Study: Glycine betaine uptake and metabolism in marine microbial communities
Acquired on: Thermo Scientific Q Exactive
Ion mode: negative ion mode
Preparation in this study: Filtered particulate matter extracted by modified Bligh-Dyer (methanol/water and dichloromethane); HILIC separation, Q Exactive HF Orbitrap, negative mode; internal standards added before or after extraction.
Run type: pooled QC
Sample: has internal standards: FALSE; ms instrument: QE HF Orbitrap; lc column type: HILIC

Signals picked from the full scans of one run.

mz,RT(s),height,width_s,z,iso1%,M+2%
61.0006,448,1.5e6,14,-,-,-
182.8244,449,1.2e6,43,-,-,-
94.9795,450,1.7e6,18,-,-,-
60.9958,458,7.2e6,92,1,3,-
60.9831,459,1.6e6,7,-,-,-
107.0352,459,1.5e6,4,-,-,-
83.0239,460,1.4e6,7,-,-,-
60.9833,468,1.5e6,16,-,-,-
94.9795,469,1.9e6,25,-,-,-
61.1146,471,8.3e5,43,-,-,-
60.8696,471,8.2e5,10,-,-,-
60.9665,478,9.8e5,5,-,-,-
61.0167,478,8.6e5,6,-,-,-
107.0352,479,3.5e6,4,-,-,-
83.0239,479,2.7e6,5,-,-,-
145.0511,479,1.8e6,4,-,-,-
60.9832,479,1.5e6,24,-,-,-
132.0558,479,1.4e6,5,-,-,-
91.0290,479,1.4e6,4,-,-,-
92.0243,479,9.2e5,4,-,-,-
65.0134,479,8.3e5,5,-,-,-
82.0287,479,8.1e5,4,-,-,-
155.0012,485,1.2e6,13,-,-,-
60.9667,485,9.2e5,6,-,-,-
60.9879,490,7.2e6,139,-,-,-
107.0352,490,2.1e6,5,-,-,-
94.9795,490,2.1e6,33,-,-,-
132.0558,490,1.0e6,16,-,-,-
60.9834,491,1.4e6,33,-,-,-
60.9996,497,9.5e5,7,-,-,-
169.8333,500,9.4e5,22,-,-,-
167.8360,501,8.0e5,18,-,-,-
61.0005,503,1.5e6,15,-,-,-
134.8937,506,3.1e6,16,-,-,-
136.8907,506,1.1e6,35,-,-,-
60.9668,506,1.0e6,5,-,-,-
92.9269,506,8.9e5,12,-,-,-
155.9103,507,1.4e6,22,1,17,78
107.0352,524,1.3e6,7,-,-,-
92.9269,526,1.9e6,23,-,-,-
155.0012,526,1.7e6,25,-,-,-
60.9831,529,1.0e6,9,-,-,-
92.9269,532,1.6e6,6,-,-,-
61.9871,534,1.8e6,9,-,-,-
107.0353,534,1.6e6,5,-,-,-
132.0557,534,1.3e6,4,-,-,-
61.0000,535,9.4e5,8,-,-,-
94.9239,536,1.4e6,37,-,-,-
132.8669,538,8.9e5,65,-,-,-
92.9269,539,1.5e6,4,-,-,-
92.9269,542,1.5e6,4,-,-,-
61.9871,549,2.1e6,6,-,-,-
96.9687,553,1.1e7,44,-,-,-
98.9657,553,4.4e6,45,-,-,-
92.9269,553,1.5e6,12,-,-,-
70.9449,553,8.1e5,19,-,-,-
61.9871,554,2.0e6,6,-,-,-
92.9269,558,1.7e6,8,-,-,-
94.9240,558,1.2e6,22,-,-,-
130.8883,560,6.9e6,9,1,11,38
128.8912,560,6.1e6,10,1,11,-
244.0827,560,8.0e5,6,-,-,-
155.9104,561,1.3e6,7,1,11,71
134.8937,562,2.0e6,21,-,-,-
94.9795,563,1.4e6,13,-,-,-
60.9999,563,1.2e6,22,-,-,-
169.8333,563,9.6e5,7,-,-,-
167.8360,563,8.9e5,5,-,-,-
107.0352,564,1.3e6,6,-,-,-
132.0558,564,9.5e5,7,-,-,-
60.9827,566,8.0e5,14,-,-,-
60.9831,567,1.4e6,20,-,-,-
167.0125,567,9.0e5,21,-,-,-
154.0172,568,9.3e5,14,-,-,-
94.9795,569,1.9e6,7,-,-,-
60.9667,571,9.5e5,6,-,-,-
61.0004,575,1.5e6,29,-,-,-
60.9828,578,1.3e6,4,-,-,-
61.9871,579,2.4e6,35,-,-,-
107.0352,581,2.0e6,5,-,-,-
132.0557,581,1.3e6,5,-,-,-
135.0290,588,1.3e6,12,-,-,-
61.0168,589,8.2e5,8,-,-,-
61.0005,590,1.5e6,26,-,-,-
115.0026,593,1.8e6,14,-,-,-
61.9871,593,2.4e6,8,-,-,-
60.9832,595,1.5e6,9,-,-,-
83.0239,595,1.5e6,6,-,-,-
60.9667,597,8.6e5,10,-,-,-
60.0080,600,2.2e6,12,-,-,-
145.0511,602,8.4e5,5,-,-,-
107.0352,603,2.1e6,7,-,-,-
60.9831,608,1.5e6,27,-,-,-
61.0009,612,1.5e6,13,-,-,-
61.0166,612,9.0e5,5,-,-,-
107.0352,622,1.7e6,5,-,-,-
60.9879,627,7.2e6,77,-,-,-
124.0064,628,4.7e6,15,1,3,6
60.9832,631,1.5e6,8,-,-,-
128.0315,635,1.2e6,14,-,-,-
60.9830,635,1.6e6,5,-,-,-
94.9795,644,8.3e6,26,-,-,-
61.9871,644,2.4e6,90,-,-,-
172.9573,644,2.1e6,13,-,-,-
60.9958,645,7.3e6,27,1,3,-
60.0080,645,2.2e6,39,1,8,-
76.9688,645,8.0e5,22,-,-,-
60.9879,648,7.2e6,90,-,-,-
60.9829,648,1.5e6,10,-,-,-
60.9958,655,6.9e6,19,-,-,-
165.0186,655,3.7e6,17,1,9,-
121.0285,655,1.5e6,20,-,-,-
83.0239,657,1.4e6,6,-,-,-
60.9832,659,1.5e6,22,-,-,-
61.0002,661,1.5e6,16,-,-,-
60.0080,666,2.3e6,40,-,-,-
60.9667,667,1.4e6,5,-,-,-
61.0168,667,9.0e5,5,-,-,-
60.9831,668,1.4e6,22,-,-,-
107.0352,669,1.5e6,9,-,-,-
132.0557,669,1.1e6,10,-,-,-
60.9841,670,1.1e6,11,-,-,-
61.0004,671,1.6e6,23,-,-,-
61.0167,676,1.0e6,5,-,-,-
60.9666,676,9.5e5,6,-,-,-
61.0006,678,1.6e6,19,-,-,-
60.9958,680,6.8e6,23,1,3,-
107.0352,685,4.7e6,4,-,-,-
83.0239,685,3.4e6,4,-,-,-
132.0558,685,2.4e6,4,-,-,-
145.0511,685,2.2e6,4,-,-,-
65.0133,685,2.0e6,6,-,-,-
91.0290,685,1.9e6,4,-,-,-
92.0242,685,1.5e6,4,-,-,-
131.0354,685,1.3e6,4,-,-,-
68.0130,685,1.3e6,6,-,-,-
163.0618,685,1.1e6,4,-,-,-
82.0287,685,1.0e6,5,-,-,-
148.0508,685,9.7e5,4,-,-,-
136.0507,685,9.7e5,5,-,-,-
122.0350,685,9.1e5,4,-,-,-
120.0557,685,9.1e5,4,-,-,-
105.0447,685,9.1e5,4,-,-,-
121.0509,685,9.0e5,4,-,-,-
134.0350,685,8.6e5,4,-,-,-
157.0512,685,8.1e5,4,-,-,-
123.0554,685,7.9e5,5,-,-,-
60.9831,689,1.5e6,12,-,-,-
132.0557,691,2.2e6,5,-,-,-
120.0557,691,8.7e5,5,-,-,-
131.0354,691,8.4e5,6,-,-,-
107.0352,692,2.7e6,6,-,-,-
145.0511,692,1.1e6,5,-,-,-
61.9871,697,2.0e6,63,-,-,-
60.9668,706,8.5e5,9,-,-,-
94.9795,711,2.0e6,7,-,-,-
353.1496,713,1.9e6,14,-,-,-
107.0352,714,2.4e6,7,-,-,-
60.9832,714,1.5e6,12,-,-,-
132.0558,714,1.4e6,7,-,-,-
317.0551,717,2.5e6,10,1,12,5
146.0450,719,2.2e6,10,-,-,-
94.9795,731,1.7e6,58,-,-,-
60.9828,733,9.1e5,5,-,-,-
60.9831,734,1.6e6,62,-,-,-
60.9958,737,8.0e6,21,-,-,-
121.0434,738,2.5e6,10,1,8,-
117.0182,739,8.5e5,12,-,-,-
61.0002,741,1.6e6,27,-,-,-
60.9668,744,8.1e5,7,-,-,-
61.0006,745,1.4e6,7,-,-,-
60.9827,747,1.6e6,7,-,-,-
145.0511,748,1.1e6,10,-,-,-
60.9667,751,1.1e6,6,-,-,-
107.0352,754,3.0e6,10,-,-,-
60.9879,755,7.2e6,40,-,-,-
61.0005,759,1.7e6,12,-,-,-
60.9829,759,1.3e6,8,-,-,-
165.0186,761,1.8e6,10,-,-,-
107.0352,761,1.1e6,6,-,-,-
353.1496,765,1.8e6,11,-,-,-
107.0352,768,1.9e6,8,-,-,-
132.0557,768,1.1e6,8,-,-,-
90.9702,768,1.2e6,175,-,-,-
61.0005,771,1.5e6,27,-,-,-
60.9958,776,8.0e6,66,-,-,-
60.9834,779,1.3e6,12,-,-,-
60.9842,780,1.1e6,7,-,-,-
60.9830,789,1.5e6,9,-,-,-
60.9667,791,8.6e5,4,-,-,-
61.9871,792,1.9e6,338,-,-,-
74.9926,794,1.5e6,185,-,-,-
61.0004,797,1.5e6,17,-,-,-
94.9795,797,1.2e6,159,-,-,-
60.9666,797,1.1e6,7,-,-,-
61.0167,797,9.4e5,5,-,-,-
61.0013,800,1.4e6,8,-,-,-
60.9833,802,1.3e6,19,-,-,-
107.0352,803,2.1e6,17,-,-,-
132.0557,803,1.2e6,10,1,12,-
145.0510,803,9.9e5,11,-,-,-
91.0290,803,9.9e5,15,-,-,-
61.0005,804,1.4e6,11,-,-,-
90.9702,811,1.2e6,49,-,-,-
65.0134,812,8.2e5,4,-,-,-
60.9832,814,1.6e6,14,-,-,-
96.9589,817,1.7e6,5,-,-,-
60.9666,817,1.0e6,6,-,-,-
61.0005,820,1.5e6,12,-,-,-
61.1146,820,8.2e5,12,-,-,-
60.8695,821,8.2e5,9,-,-,-
62.9961,822,8.4e6,735,-,-,-
83.0239,825,1.5e6,5,-,-,-
107.0352,825,1.8e6,6,-,-,-
140.9764,828,3.0e6,5,-,-,-
95.9831,828,1.8e6,5,-,-,-
61.0008,834,1.8e6,11,-,-,-
60.9831,834,1.3e6,9,-,-,-
60.9879,835,8.2e6,83,-,-,-
96.9768,835,9.1e5,16,-,-,-
79.9561,836,2.2e6,13,-,-,-
60.9667,836,1.7e6,7,-,-,-
61.0166,836,1.2e6,5,-,-,-
96.9589,837,6.1e8,13,-,-,-
98.9631,837,5.3e6,13,-,-,-
216.9092,837,3.3e6,16,-,-,-
60.9919,838,8.0e8,734,-,-,-
194.9270,838,1.1e8,13,1,0,8
98.9547,838,2.9e7,13,-,-,-
97.9583,838,4.7e6,12,-,-,-
314.8648,838,2.6e6,13,1,19,28
176.9163,838,1.5e6,11,-,-,-
330.8422,838,9.8e5,13,-,-,-
195.9265,839,1.8e6,14,-,-,-
216.8967,840,1.5e6,17,-,-,-
61.0002,841,1.6e6,27,-,-,-
97.9631,841,1.0e6,14,-,-,-
60.9833,842,1.8e6,30,-,-,-
61.0024,842,8.4e5,8,-,-,-
61.9952,843,1.1e7,735,-,-,-
107.0352,844,2.7e6,8,-,-,-
136.9391,844,1.8e6,23,1,15,-
145.0511,844,1.2e6,8,-,-,-
91.0290,844,1.0e6,11,-,-,-
60.8695,844,9.5e5,9,-,-,-
60.9667,845,1.2e6,7,-,-,-
118.9410,848,1.3e6,24,-,-,-
88.9869,849,1.6e6,16,-,-,-
60.9831,850,1.6e6,7,-,-,-
60.9830,856,1.5e6,7,-,-,-
61.0018,856,8.0e5,6,-,-,-
60.9998,860,1.0e6,9,-,-,-
60.9959,864,6.3e6,12,-,-,-
107.0352,867,2.0e6,7,-,-,-
132.0558,867,1.1e6,6,-,-,-
60.9833,873,1.6e6,6,-,-,-
61.0016,873,8.6e5,7,-,-,-
60.9879,876,7.6e6,11,-,-,-
60.9830,876,1.4e6,8,-,-,-
61.0004,878,1.5e6,20,-,-,-
107.0352,880,4.0e6,4,-,-,-
83.0239,880,3.8e6,4,-,-,-
65.0133,880,2.2e6,4,-,-,-
145.0511,880,2.1e6,4,-,-,-
132.0557,880,1.9e6,4,-,-,-
91.0290,880,1.7e6,4,-,-,-
68.0130,880,1.6e6,4,-,-,-
148.0508,880,1.3e6,6,-,-,-
136.0507,880,1.3e6,4,-,-,-
66.0086,880,1.3e6,8,-,-,-
163.0618,880,1.2e6,6,-,-,-
82.0287,880,1.2e6,4,-,-,-
122.0349,880,1.0e6,5,-,-,-
134.0350,880,9.6e5,5,-,-,-
131.0354,880,9.3e5,8,-,-,-
60.9830,882,1.3e6,10,-,-,-
60.9834,892,1.6e6,14,-,-,-
107.0352,900,2.5e6,6,-,-,-
61.0009,900,1.3e6,7,-,-,-
145.0511,900,9.5e5,6,-,-,-
90.9702,902,1.3e6,69,-,-,-
60.8695,902,8.6e5,17,-,-,-
61.0003,903,1.6e6,19,-,-,-
60.9668,907,1.1e6,7,-,-,-
83.0239,908,2.4e6,5,-,-,-
60.9820,911,1.0e6,6,-,-,-
60.9824,916,9.0e5,7,-,-,-
60.9958,919,7.3e6,22,-,-,-
60.9831,920,1.7e6,15,-,-,-
116.9275,923,1.2e6,18,-,-,-
107.0353,929,3.0e6,6,-,-,-
60.9830,929,1.3e6,6,-,-,-
145.0511,929,1.3e6,6,-,-,-
131.0354,929,8.8e5,5,-,-,-
132.0558,930,1.7e6,6,-,-,-
65.0133,931,1.1e6,6,-,-,-
92.0243,931,1.0e6,5,-,-,-
136.0507,931,9.3e5,7,-,-,-
68.0130,931,9.3e5,5,-,-,-
148.0508,931,8.5e5,8,-,-,-
60.9832,935,1.6e6,5,-,-,-
60.9835,938,1.6e6,8,-,-,-
60.9958,939,7.4e6,47,-,-,-
60.8696,940,8.7e5,39,-,-,-
80.9640,941,1.2e6,43,-,-,-
94.9795,956,8.1e5,92,-,-,-
65.0133,957,1.2e6,6,-,-,-
92.0243,957,9.7e5,7,-,-,-
68.0130,957,8.8e5,7,-,-,-
66.0086,957,8.2e5,11,-,-,-
61.0009,958,1.4e6,14,-,-,-
107.0352,959,3.1e6,7,-,-,-
83.0239,959,2.9e6,7,-,-,-
132.0558,959,1.4e6,14,-,-,-
145.0511,959,1.2e6,7,-,-,-
91.0290,959,1.2e6,8,-,-,-
136.0507,959,8.8e5,6,-,-,-
61.0004,969,1.6e6,50,-,-,-
145.0511,971,9.0e5,6,-,-,-
61.0003,975,1.4e6,22,-,-,-
60.9831,978,1.5e6,22,-,-,-
61.0006,980,1.7e6,19,-,-,-
107.0353,986,2.6e6,11,1,6,-
83.0239,986,2.4e6,4,-,-,-
132.0558,986,1.2e6,16,-,-,-
68.0130,986,1.2e6,4,-,-,-
145.0511,986,1.1e6,8,-,-,-
91.0291,986,1.1e6,13,-,-,-
82.0287,986,8.1e5,4,-,-,-
65.0134,987,1.1e6,5,-,-,-
60.9839,990,1.1e6,5,-,-,-
60.9831,993,1.6e6,5,-,-,-
61.0168,994,1.0e6,5,-,-,-
60.9832,996,1.5e6,12,-,-,-
68.0130,997,8.5e5,20,-,-,-
60.9880,1000,7.6e6,22,-,-,-
60.0080,1000,2.3e6,340,-,-,-
61.0009,1008,1.5e6,20,-,-,-
61.0166,1016,8.4e5,11,-,-,-
132.0558,1018,1.8e6,9,-,-,-
60.9832,1018,1.5e6,11,-,-,-
145.0511,1018,1.3e6,8,-,-,-
131.0354,1018,9.6e5,6,-,-,-
148.0508,1018,9.1e5,8,-,-,-
61.0021,1018,8.0e5,7,-,-,-
107.0352,1019,3.3e6,8,-,-,-
91.0291,1020,1.6e6,9,-,-,-
68.0130,1020,1.1e6,6,-,-,-
136.0507,1020,1.1e6,10,-,-,-
92.0243,1020,1.1e6,8,-,-,-
82.0287,1020,9.3e5,7,-,-,-
66.0086,1020,9.1e5,7,-,-,-
60.9958,1021,7.3e6,34,-,-,-
60.9880,1027,6.8e6,12,-,-,-
136.0507,1031,9.6e5,6,-,-,-
122.0350,1031,9.2e5,7,-,-,-
60.9665,1036,1.1e6,10,-,-,-
60.9832,1037,1.4e6,13,-,-,-
61.0168,1037,1.1e6,10,-,-,-
60.9879,1039,6.9e6,14,-,-,-
60.9832,1040,1.3e6,3,-,-,-
60.9838,1043,1.1e6,8,-,-,-
61.0008,1044,1.5e6,9,-,-,-
60.9832,1046,1.4e6,21,-,-,-
61.0004,1048,1.6e6,33,-,-,-
60.0080,1049,2.0e6,46,-,-,-
61.0168,1056,8.7e5,7,-,-,-
60.9667,1057,9.6e5,14,-,-,-
83.0239,1059,2.7e6,5,-,-,-
65.0134,1059,1.5e6,4,-,-,-
136.0507,1059,9.1e5,5,-,-,-
68.0130,1059,8.9e5,5,-,-,-
148.0508,1059,8.6e5,23,-,-,-
60.9832,1063,1.5e6,3,-,-,-
145.0511,1063,1.2e6,14,-,-,-
66.0086,1063,1.0e6,19,-,-,-
92.0243,1063,9.4e5,8,-,-,-
61.0005,1065,1.5e6,28,-,-,-
91.0291,1068,1.4e6,12,-,-,-
61.0013,1068,1.1e6,15,-,-,-
163.0618,1068,9.1e5,13,-,-,-
134.0351,1068,8.1e5,5,-,-,-
90.9702,1073,1.7e6,212,-,-,-
60.9957,1074,7.4e6,26,-,-,-
60.9832,1075,1.5e6,16,-,-,-
60.9880,1079,7.3e6,31,-,-,-
60.9667,1079,1.0e6,13,-,-,-
68.0130,1085,1.5e6,6,-,-,-
136.0507,1085,1.3e6,10,-,-,-
66.0086,1085,8.6e5,7,-,-,-
145.0511,1086,1.8e6,6,-,-,-
61.0004,1086,1.4e6,18,-,-,-
122.0350,1086,1.1e6,8,-,-,-
134.0350,1086,9.6e5,8,-,-,-
61.0013,1087,1.6e6,8,-,-,-
60.9831,1089,1.6e6,13,-,-,-
60.9958,1093,7.2e6,29,-,-,-
66.0086,1097,7.9e5,8,-,-,-
60.9879,1098,7.1e6,9,-,-,-
61.0012,1099,1.3e6,5,-,-,-
